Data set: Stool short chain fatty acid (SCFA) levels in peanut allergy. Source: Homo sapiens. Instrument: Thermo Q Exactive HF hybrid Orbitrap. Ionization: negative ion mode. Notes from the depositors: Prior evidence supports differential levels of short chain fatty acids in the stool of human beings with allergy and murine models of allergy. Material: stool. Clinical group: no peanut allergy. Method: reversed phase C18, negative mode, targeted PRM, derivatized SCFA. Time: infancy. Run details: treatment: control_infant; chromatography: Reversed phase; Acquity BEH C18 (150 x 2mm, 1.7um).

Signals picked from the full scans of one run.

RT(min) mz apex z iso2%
10.12 174.926 4.0e3 - -
10.13 341.095 9.8e3 - -
10.13 324.882 4.8e3 - -
10.13 299.187 4.4e3 - -
10.13 183.913 4.0e3 - -
10.13 227.042 3.9e3 - -
10.13 235.864 5.7e3 - -
10.13 407.188 5.3e3 - -
10.14 269.140 4.1e3 - -
10.14 369.861 3.9e3 - -
10.14 240.911 3.7e3 - -
10.15 378.049 1.8e4 - -
10.15 196.947 1.2e4 - -
10.15 361.955 9.4e3 - -
10.15 363.953 6.9e3 - -
10.15 230.909 4.2e3 - -
10.15 309.870 3.9e3 - -
10.15 186.914 3.9e3 - -
10.15 218.934 3.8e3 - -
10.15 289.091 4.7e3 - -
10.15 243.124 4.7e3 - -
10.15 248.891 4.0e3 - -
10.16 157.872 5.5e3 - -
10.16 159.102 5.3e3 - -
10.17 244.948 4.7e3 - -
10.17 234.934 4.4e3 - -
10.17 441.242 8.4e3 - -
10.17 171.831 6.2e3 - -
10.17 298.153 5.4e3 - -
10.18 186.933 4.0e3 - -
10.18 179.034 4.0e3 - -
10.18 403.177 4.0e3 - -
10.18 427.859 5.1e3 - -
10.18 268.869 4.5e3 - -
10.18 334.912 3.8e3 - -
10.19 325.112 6.9e3 - -
10.19 430.929 5.5e3 - -
10.19 369.138 4.3e3 - -
10.19 318.952 3.8e3 - -
10.19 255.106 5.8e3 - -
10.19 267.887 3.9e3 - -
10.20 301.058 8.2e3 - -
10.20 171.831 5.9e3 - -
10.20 447.144 3.7e3 - -
10.20 190.948 7.7e3 - -
10.20 252.884 4.2e3 - -
10.20 297.062 4.2e3 - -
10.21 317.109 4.4e3 - -
10.21 299.133 3.9e3 - -
10.21 322.894 4.2e3 - -
10.21 356.888 3.7e3 - -
10.21 169.086 4.9e3 - -
10.21 365.889 4.1e3 - -
10.23 325.289 5.2e3 - -
10.23 489.872 4.2e3 - -
10.23 337.889 4.1e3 - -
10.23 320.050 1.1e4 - -
10.24 206.057 2.1e4 - -
10.24 381.136 7.1e3 - -
10.24 271.192 6.0e3 - -
10.24 438.874 4.8e3 - -
10.25 235.861 8.1e3 - -
10.25 205.087 5.0e3 - -
10.25 188.933 3.8e3 - -
10.25 248.891 3.7e3 - -
10.25 366.875 4.0e3 - -
10.26 322.914 5.2e3 - -
10.26 284.925 4.4e3 - -
10.26 222.916 4.0e3 - -
10.26 331.192 7.8e3 - -
10.26 157.872 5.5e3 - -
10.26 234.934 4.8e3 - -
10.26 200.933 4.7e3 - -
10.26 437.849 4.1e3 - -
10.26 159.893 4.0e3 - -
10.26 159.938 3.9e3 - -
10.26 207.051 3.9e3 - -
10.27 287.187 4.5e3 - -
10.27 323.901 4.0e3 - -
10.27 161.035 1.3e4 - -
10.27 445.832 3.9e3 - -
10.28 449.151 4.2e3 - -
10.28 174.926 3.7e3 - -
10.28 254.906 4.4e3 - -
10.28 334.912 3.9e3 - -
10.29 445.149 1.5e4 - -
10.29 434.939 6.1e3 - -
10.29 332.956 5.5e3 - -
10.29 273.924 3.9e3 - -
10.29 165.894 3.8e3 - -
10.29 235.990 8.4e3 - -
10.29 174.996 5.8e3 - -
10.29 188.887 4.1e3 - -
10.29 249.030 3.9e3 - -
10.29 297.244 3.8e3 - -
10.29 181.947 3.7e3 - -
10.30 330.959 1.4e4 - -
10.30 217.963 1.2e4 - -
10.30 432.086 7.5e3 - -
10.30 157.872 5.3e3 - -
10.30 160.892 4.6e3 - -
10.30 337.889 4.5e3 - -
10.30 218.854 4.4e3 - -
10.30 322.894 4.0e3 - -
10.30 232.764 3.8e3 - -
10.30 446.152 4.1e3 - -
10.31 318.093 1.2e4 - -
10.31 235.863 7.1e3 - -
10.31 285.171 4.8e3 - -
10.31 214.879 3.8e3 - -
10.31 357.138 1.3e4 1 -
10.31 283.947 4.7e3 - -
10.32 315.074 9.1e3 - -
10.32 429.067 5.9e3 - -
10.32 187.133 4.9e3 - -
10.33 171.831 5.7e3 - -
10.33 419.076 4.8e3 - -
10.33 234.158 4.3e3 - -
10.33 410.861 3.8e3 - -
10.33 369.121 1.4e4 - -
10.34 437.108 1.7e4 - -
10.34 166.050 1.3e4 - -
10.34 213.149 9.3e3 - -
10.34 195.924 4.1e3 - -
10.34 159.938 3.8e3 - -
10.34 386.111 7.6e3 - -
10.34 157.872 5.9e3 - -
10.34 359.092 5.4e3 - -
10.34 325.082 5.3e3 - -
10.34 248.892 3.7e3 - -
10.35 260.104 5.9e3 - -
10.35 171.831 5.0e3 - -
10.36 369.138 7.4e3 - -
10.36 314.851 3.9e3 - -
10.36 465.151 1.8e4 1 -
10.36 235.863 7.0e3 - -
10.36 187.934 4.0e3 - -
10.36 357.156 3.8e3 - -
10.36 425.164 7.9e3 - -
10.36 471.243 7.2e3 - -
10.37 171.831 5.2e3 - -
10.37 315.161 5.0e3 - -
10.37 353.143 4.9e3 - -
10.37 459.135 4.1e3 - -
10.38 433.837 4.6e3 - -
10.38 307.875 4.3e3 - -
10.38 214.879 3.8e3 - -
10.38 215.051 1.5e4 - -
10.38 261.920 5.7e3 - -
10.38 327.218 3.7e3 - -
10.39 420.168 6.6e3 - -
10.39 217.144 5.0e3 - -
10.39 157.871 4.4e3 - -
10.39 327.860 3.9e3 - -
10.39 198.966 3.8e3 - -
10.39 352.941 5.1e3 - -
10.40 173.118 1.3e4 - -
10.40 325.288 6.1e3 - -
10.40 261.189 4.2e3 - -
10.40 207.051 3.7e3 - -
10.41 493.073 6.5e3 - -
10.41 371.190 5.8e3 - -
10.41 277.907 3.9e3 - -
10.41 157.871 4.2e3 - -
10.41 355.862 3.8e3 - -
10.41 445.832 3.8e3 - -
10.41 379.080 8.5e3 - -
10.42 325.081 6.8e3 - -
10.42 215.165 4.1e3 - -
10.42 235.862 8.0e3 - -
10.42 180.929 5.0e3 - -
10.42 395.151 4.2e3 - -
10.42 154.898 4.0e3 - -
10.42 248.891 3.8e3 - -
10.42 309.870 3.7e3 - -
10.43 321.943 4.2e3 - -
10.43 288.953 4.6e3 - -
10.43 225.916 4.2e3 - -
10.44 283.101 4.5e3 - -
10.44 244.154 4.0e3 - -
10.44 334.881 4.0e3 - -
10.44 325.289 6.1e3 - -
10.44 427.859 3.9e3 - -
10.44 337.889 4.0e3 - -
10.45 222.916 4.4e3 - -
10.45 235.990 8.5e3 - -
10.45 174.997 5.2e3 - -
10.45 171.102 4.4e3 - -
10.45 385.170 4.3e3 - -
10.45 183.027 4.1e3 - -
10.46 493.225 5.6e3 - -
10.46 157.872 5.4e3 - -
10.46 286.912 5.1e3 - -
10.46 313.176 4.5e3 - -
10.46 327.218 4.2e3 - -
10.46 451.131 4.1e3 - -
10.46 187.133 4.8e3 - -
10.47 221.082 5.6e3 - -
10.47 351.901 3.9e3 - -
10.47 334.912 3.8e3 - -
10.47 157.872 7.1e3 - -
10.47 325.081 6.6e3 - -
10.47 183.913 4.2e3 - -
10.47 273.924 3.8e3 - -
10.48 437.849 4.4e3 - -
10.48 185.006 4.3e3 - -
10.48 334.121 2.0e4 1 -
10.48 299.187 7.6e3 - -
10.48 171.831 5.4e3 - -
10.48 365.889 3.7e3 - -
10.49 448.114 6.4e3 - -
10.49 159.102 4.3e3 - -
10.49 447.128 7.0e3 - -
10.49 319.155 7.4e3 - -
10.49 387.876 3.9e3 - -
10.50 371.190 7.0e3 - -
10.50 257.857 4.2e3 - -
10.50 160.915 4.0e3 - -
10.51 200.933 4.8e3 - -
10.51 329.089 4.8e3 - -
10.52 157.871 5.0e3 - -
10.53 171.831 6.0e3 - -
10.53 326.152 1.3e4 - -
10.53 196.946 1.0e4 - -
10.53 253.145 4.9e3 - -
10.53 327.144 4.6e3 - -
10.53 287.223 4.2e3 - -
10.53 334.881 4.0e3 - -
10.53 249.030 4.0e3 - -
10.54 235.990 8.8e3 - -
10.54 174.996 5.4e3 - -
10.54 232.764 4.4e3 - -
10.54 371.107 4.0e3 - -
10.54 359.171 3.8e3 - -
10.54 204.937 3.8e3 - -
10.54 449.123 7.2e3 - -
10.55 393.136 6.9e3 - -
10.55 363.876 4.2e3 - -
10.55 214.909 3.9e3 - -
10.55 343.159 3.7e3 - -
10.55 397.227 5.6e3 - -
10.56 298.153 4.5e3 - -
10.56 357.094 5.0e3 - -
10.56 334.881 4.1e3 - -
10.57 325.080 6.8e3 - -
10.57 221.118 6.2e3 - -
10.57 289.106 1.2e4 - -
10.57 337.889 3.8e3 - -
10.57 489.871 3.8e3 - -
10.58 432.866 4.5e3 - -
10.58 345.865 3.8e3 - -
10.58 297.063 4.6e3 - -
10.58 294.986 3.9e3 - -
10.58 171.831 6.0e3 - -
10.58 239.129 5.2e3 - -
10.58 324.882 4.4e3 - -
10.59 235.990 7.6e3 - -
10.59 174.001 4.3e3 - -
10.59 188.933 4.1e3 - -
10.59 283.947 4.0e3 - -
10.59 174.997 5.4e3 - -
10.59 222.984 4.4e3 - -
10.60 299.160 1.1e4 - -
10.60 325.288 7.3e3 - -
10.60 168.836 4.0e3 - -
10.60 169.050 3.8e3 - -
10.60 241.145 7.2e3 - -
10.60 150.946 5.0e3 - -
10.60 457.185 4.4e3 - -
10.61 341.196 3.7e3 - -
10.61 246.164 4.2e3 - -
10.62 351.089 1.0e4 - -
10.62 157.872 5.5e3 - -
10.62 277.907 3.9e3 - -
10.62 160.915 3.7e3 - -
10.62 196.946 1.1e4 - -
10.62 200.933 3.8e3 - -
10.62 495.318 1.2e4 - -
10.62 285.097 6.3e3 - -
10.62 159.893 4.1e3 - -
10.63 270.089 1.7e4 - -
10.64 305.119 1.5e4 1 -
10.64 419.112 8.2e3 - -
10.64 451.131 4.7e3 - -
10.64 297.244 9.5e3 - -
10.64 453.286 6.7e3 - -
10.64 273.924 4.2e3 - -
10.64 341.095 4.1e3 - -
10.64 321.904 4.0e3 - -
10.64 385.140 4.8e3 - -
10.64 307.875 3.8e3 - -
10.65 297.047 4.2e3 - -
10.65 315.058 4.4e3 - -
10.65 341.143 3.9e3 - -
10.66 325.080 8.0e3 - -
10.66 199.936 4.8e3 - -
10.66 387.876 4.5e3 - -
10.66 213.914 3.9e3 - -
10.66 243.160 1.5e4 - -
10.66 290.198 4.8e3 - -
10.66 437.849 3.9e3 - -
10.67 311.133 1.5e4 - -
10.67 263.117 8.1e3 - -
10.67 339.181 4.6e3 - -
10.67 287.913 4.3e3 - -
10.67 214.879 4.3e3 - -
10.67 228.994 4.2e3 - -
10.67 329.234 4.1e3 - -
10.68 280.044 7.5e3 - -
10.68 268.869 4.3e3 - -
10.68 284.925 4.0e3 - -
10.68 308.126 1.1e4 - -
10.68 361.008 1.0e4 - -
10.68 320.081 7.7e3 - -
10.68 449.120 7.6e3 - -
10.68 322.893 4.2e3 - -
10.68 409.133 4.1e3 - -
10.68 150.982 3.9e3 - -
10.68 330.108 3.8e3 - -
10.68 168.836 3.7e3 - -
10.69 359.011 1.3e4 - -
10.69 347.100 8.6e3 - -
10.69 157.871 6.2e3 - -
10.69 290.899 4.3e3 - -
10.69 219.845 3.8e3 - -
10.69 350.859 4.3e3 - -
10.70 235.861 8.3e3 - -
10.70 375.182 6.2e3 - -
10.70 171.831 4.9e3 - -
10.70 209.834 4.1e3 - -
10.70 248.891 3.9e3 - -
10.70 352.912 3.7e3 - -
10.70 495.099 5.2e3 - -
10.70 265.181 4.8e3 - -
10.70 199.097 3.7e3 - -
10.71 299.160 2.3e4 - -
10.71 201.932 4.5e3 - -
10.71 173.118 4.4e3 - -
10.71 273.924 4.3e3 - -
10.71 314.851 4.3e3 - -
10.71 159.102 4.1e3 - -
10.71 185.043 3.9e3 - -
10.72 355.112 2.1e4 - -
10.72 342.183 1.8e4 - -
10.72 207.102 1.4e4 - -
10.72 488.118 4.9e3 - -
10.72 343.176 4.5e3 - -
10.72 297.244 1.3e4 - -
10.72 235.991 7.9e3 - -
10.72 325.290 6.9e3 - -
10.72 188.933 4.1e3 - -
10.73 387.115 5.1e3 - -
10.73 319.080 4.7e3 - -
10.73 409.167 8.8e3 - -
10.73 218.093 4.1e3 - -
10.73 395.130 3.8e3 - -
10.74 152.022 8.0e3 - -
10.74 157.872 5.0e3 - -
10.74 381.115 4.3e3 - -
10.74 255.151 1.2e4 - -
10.74 229.144 1.0e4 - -
10.74 171.831 6.6e3 - -
10.74 274.886 4.8e3 - -
10.74 451.131 3.8e3 - -
10.75 297.063 1.3e4 - -
10.75 488.082 9.4e3 - -
10.75 357.109 9.3e3 - -
10.75 225.915 4.6e3 - -
10.75 179.892 3.8e3 - -
10.75 211.097 1.4e4 - -
10.75 489.872 4.4e3 - -
10.75 226.918 4.3e3 - -
10.75 286.912 3.9e3 - -
10.76 445.084 5.4e3 - -
10.76 322.905 4.3e3 - -
10.76 358.178 5.6e3 - -
10.76 307.875 4.4e3 - -
10.76 228.994 4.1e3 - -
10.77 196.946 1.1e4 - -
10.77 427.111 1.0e4 - -
10.77 273.924 4.7e3 - -
10.77 200.933 4.7e3 - -
10.77 297.244 1.3e4 - -
10.77 235.990 7.5e3 - -
10.77 325.289 7.0e3 - -
10.77 411.160 6.7e3 - -
10.77 318.027 5.6e3 - -
10.77 174.996 5.3e3 - -
10.77 165.894 4.3e3 - -
10.77 365.116 3.9e3 - -
10.78 275.906 4.9e3 - -
10.78 174.001 4.5e3 - -
10.78 254.906 3.9e3 - -
10.78 347.011 3.8e3 - -
10.78 286.097 1.0e4 - -
10.78 313.116 1.0e4 - -
10.78 195.924 4.1e3 - -
10.78 204.937 4.0e3 - -
10.78 427.859 3.7e3 - -
10.78 357.175 1.8e4 - -
